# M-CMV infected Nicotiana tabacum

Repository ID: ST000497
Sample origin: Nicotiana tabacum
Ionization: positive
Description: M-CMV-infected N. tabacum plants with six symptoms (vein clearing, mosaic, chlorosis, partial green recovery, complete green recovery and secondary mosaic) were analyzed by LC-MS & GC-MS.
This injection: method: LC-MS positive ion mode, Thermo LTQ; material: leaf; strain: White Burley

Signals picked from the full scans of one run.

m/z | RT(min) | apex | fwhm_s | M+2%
512.2 | 2.01 | 1.8e4 | 4 | -
228.1 | 2.01 | 1.8e4 | 3 | -
257.1 | 2.01 | 1.7e4 | 3 | -
319.3 | 2.01 | 1.6e4 | 3 | -
272.1 | 2.01 | 1.4e4 | 5 | -
284.1 | 2.01 | 1.4e4 | 6 | -
341.9 | 2.01 | 1.3e4 | 2 | -
283.3 | 2.01 | 1.2e4 | 3 | -
627.5 | 2.02 | 1.7e4 | 2 | -
348.9 | 2.02 | 1.6e4 | 3 | -
347.4 | 2.02 | 1.6e4 | 2 | -
485.9 | 2.02 | 1.4e4 | 3 | -
287.0 | 2.02 | 3.4e4 | 5 | -
353.3 | 2.02 | 1.8e4 | 2 | -
440.9 | 2.02 | 1.2e4 | 5 | -
303.5 | 2.03 | 1.8e4 | 2 | -
309.1 | 2.03 | 1.8e4 | 6 | -
486.5 | 2.03 | 1.6e4 | 3 | 21
232.0 | 2.03 | 1.2e4 | 9 | -
212.1 | 2.04 | 6.8e4 | 2 | -
217.1 | 2.04 | 2.7e4 | 3 | -
179.1 | 2.04 | 1.8e4 | 6 | -
158.1 | 2.04 | 1.4e4 | 24 | -
449.4 | 2.05 | 2.5e4 | 2 | 14
414.0 | 2.05 | 1.5e4 | 4 | -
188.1 | 2.06 | 3.4e4 | 2 | -
268.1 | 2.06 | 2.0e4 | 2 | -
248.2 | 2.06 | 1.6e4 | 4 | -
165.0 | 2.07 | 2.5e4 | 15 | -
189.1 | 2.07 | 2.5e4 | 3 | -
179.3 | 2.07 | 2.4e4 | 4 | -
233.2 | 2.07 | 1.4e4 | 3 | -
286.4 | 2.07 | 2.8e4 | 3 | -
140.1 | 2.07 | 1.3e4 | 7 | -
218.1 | 2.08 | 4.6e4 | 2 | -
236.0 | 2.08 | 2.0e4 | 15 | -
100.0 | 2.08 | 1.9e4 | 6 | -
307.2 | 2.09 | 1.7e4 | 2 | -
319.3 | 2.09 | 1.6e4 | 3 | -
242.1 | 2.09 | 5.1e4 | 2 | -
